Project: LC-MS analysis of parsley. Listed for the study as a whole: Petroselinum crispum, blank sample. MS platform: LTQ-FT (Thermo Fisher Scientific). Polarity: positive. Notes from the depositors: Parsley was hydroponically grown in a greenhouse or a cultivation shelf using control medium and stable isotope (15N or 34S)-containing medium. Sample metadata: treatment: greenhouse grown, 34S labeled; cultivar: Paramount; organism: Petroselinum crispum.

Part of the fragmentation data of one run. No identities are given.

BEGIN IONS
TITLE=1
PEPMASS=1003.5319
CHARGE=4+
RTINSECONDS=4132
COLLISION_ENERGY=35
511.114 137
914.373 390
915.262 156
931.192 138
1079.503 262
1081.687 150
1082.333 999
1128.208 143
1131.793 211
1166.781 395
1187.979 195
1216.053 286
1216.658 233
1370.717 500
END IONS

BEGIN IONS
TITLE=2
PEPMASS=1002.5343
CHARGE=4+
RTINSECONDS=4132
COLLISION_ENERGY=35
693.223 300
840.173 999
913.584 304
958.434 186
983.692 305
984.410 670
1054.102 270
1081.249 402
1128.474 439
1130.086 550
1152.381 197
1166.250 747
1369.748 211
1418.726 397
END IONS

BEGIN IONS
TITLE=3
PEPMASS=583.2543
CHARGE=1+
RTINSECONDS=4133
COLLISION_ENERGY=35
269.133 45
297.170 999
299.123 121
510.264 31
539.392 65
565.218 208
566.412 38
END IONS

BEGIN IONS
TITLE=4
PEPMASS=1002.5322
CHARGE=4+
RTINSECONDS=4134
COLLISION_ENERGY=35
550.587 232
687.406 201
744.274 194
780.512 376
840.507 377
1007.598 316
1081.132 466
1127.995 271
1166.264 999
1214.897 846
1217.585 203
1369.751 320
1370.700 257
1419.540 232
END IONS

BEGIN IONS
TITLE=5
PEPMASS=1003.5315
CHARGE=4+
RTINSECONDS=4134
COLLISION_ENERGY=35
729.637 203
772.534 273
923.181 216
1082.070 999
1128.499 209
1129.218 336
1130.231 225
1131.136 400
1132.507 221
1166.971 760
1216.051 554
1217.232 250
1370.518 220
1371.456 292
END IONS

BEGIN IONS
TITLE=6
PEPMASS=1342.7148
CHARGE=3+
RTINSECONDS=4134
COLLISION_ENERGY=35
771.160 330
816.738 496
934.438 531
1089.976 301
1243.752 259
1372.107 396
1428.996 999
1477.152 711
1486.641 259
1618.485 326
1626.450 481
1627.222 440
1672.318 353
1729.915 354
END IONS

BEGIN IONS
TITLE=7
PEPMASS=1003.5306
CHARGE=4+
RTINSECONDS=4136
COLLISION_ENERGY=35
865.643 539
914.431 450
937.769 350
938.897 405
1079.481 319
1081.920 999
1082.594 524
1128.215 324
1130.801 956
1166.413 691
1167.264 707
1167.935 389
1216.844 580
1267.064 760
END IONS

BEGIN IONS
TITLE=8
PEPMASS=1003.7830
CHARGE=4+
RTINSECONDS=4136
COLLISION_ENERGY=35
805.063 240
919.015 189
985.306 567
1079.728 342
1082.186 837
1083.026 210
1083.661 348
1130.315 285
1131.575 227
1167.220 999
1188.463 191
1193.057 191
1216.794 530
1371.229 238
END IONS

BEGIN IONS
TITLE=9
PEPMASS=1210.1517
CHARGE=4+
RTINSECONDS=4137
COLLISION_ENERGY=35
1017.425 142
1091.233 150
1102.544 173
1103.920 143
1245.686 171
1261.080 249
1318.262 170
1393.182 158
1421.212 142
1470.362 269
1475.652 504
1476.297 999
1477.001 276
1997.284 161
END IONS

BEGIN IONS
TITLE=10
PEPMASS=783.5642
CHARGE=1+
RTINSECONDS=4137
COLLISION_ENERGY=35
255.060 191
271.224 307
454.992 144
503.529 166
518.986 119
583.875 127
599.304 257
651.237 999
656.189 87
708.989 71
721.341 131
735.013 107
740.140 78
765.059 277
END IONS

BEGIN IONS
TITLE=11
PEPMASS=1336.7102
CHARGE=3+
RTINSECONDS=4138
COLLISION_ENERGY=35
771.008 160
1035.993 206
1037.335 240
1169.531 111
1266.266 108
1267.514 113
1369.630 393
1370.343 495
1419.226 414
1420.180 184
1475.932 999
1476.806 609
1617.207 482
1618.120 655
END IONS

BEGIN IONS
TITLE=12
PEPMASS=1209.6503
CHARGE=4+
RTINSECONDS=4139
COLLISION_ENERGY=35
544.557 253
1032.551 320
1036.303 242
1047.423 398
1054.396 288
1080.061 356
1095.878 281
1108.336 216
1190.798 401
1249.960 349
1260.948 223
1350.200 466
1393.144 999
1476.224 245
END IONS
